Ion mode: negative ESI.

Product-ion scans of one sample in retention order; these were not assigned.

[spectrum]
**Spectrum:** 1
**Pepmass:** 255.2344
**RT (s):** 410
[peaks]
237.223|3%
238.226|1%
240.241|2%
241.245|1%
255.233|100%

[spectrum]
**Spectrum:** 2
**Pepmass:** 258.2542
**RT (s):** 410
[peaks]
240.241|2%
258.252|100%

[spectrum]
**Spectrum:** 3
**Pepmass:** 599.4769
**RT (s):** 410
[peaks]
152.995|76%
153.999|3%
223.001|4%
241.012|73%
242.016|5%
243.017|2%
283.265|100%
283.293|3%
283.310|2%
283.333|3%
283.352|2%
284.268|31%
285.271|4%
315.049|55%
316.053|7%
317.053|2%
333.060|2%
419.258|37%
420.261|9%
421.264|2%
437.268|2%
599.477|11%

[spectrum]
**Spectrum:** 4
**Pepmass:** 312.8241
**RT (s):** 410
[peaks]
126.905|41%
255.233|100%
255.298|1%
255.318|1%
256.236|19%
271.053|1%

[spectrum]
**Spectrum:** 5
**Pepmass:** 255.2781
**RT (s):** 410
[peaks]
237.223|53%
238.226|18%
240.240|30%
255.278|100%

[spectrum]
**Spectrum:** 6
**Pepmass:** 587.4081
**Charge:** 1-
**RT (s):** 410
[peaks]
224.069|7%
242.081|1%
255.233|3%
258.254|1%
287.286|5%
288.293|100%
289.296|21%
290.299|3%
512.364|2%
513.370|72%
513.501|4%
514.373|25%
514.509|1%
515.377|4%

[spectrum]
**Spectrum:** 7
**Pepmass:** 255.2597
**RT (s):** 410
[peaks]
237.222|43%
238.226|17%
240.242|28%
255.260|100%

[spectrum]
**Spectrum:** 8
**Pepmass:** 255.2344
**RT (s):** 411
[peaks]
237.223|3%
238.225|1%
240.241|2%
255.234|100%

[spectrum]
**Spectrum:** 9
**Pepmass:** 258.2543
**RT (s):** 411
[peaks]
240.242|2%
258.252|100%

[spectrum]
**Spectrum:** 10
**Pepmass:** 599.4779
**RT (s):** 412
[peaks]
78.959|2%
152.995|74%
153.999|3%
223.001|3%
241.012|71%
242.016|6%
243.016|2%
259.022|1%
283.265|100%
283.310|2%
283.353|2%
284.268|30%
285.271|3%
315.049|50%
316.052|6%
317.054|1%
333.059|2%
419.258|34%
420.262|9%
421.264|2%
437.268|2%
599.477|8%

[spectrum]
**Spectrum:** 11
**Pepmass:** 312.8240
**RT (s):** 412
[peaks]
126.905|41%
255.233|100%
256.236|19%
271.052|2%

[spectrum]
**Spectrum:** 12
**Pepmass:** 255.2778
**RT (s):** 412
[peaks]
237.223|49%
238.226|13%
240.241|40%
255.278|100%
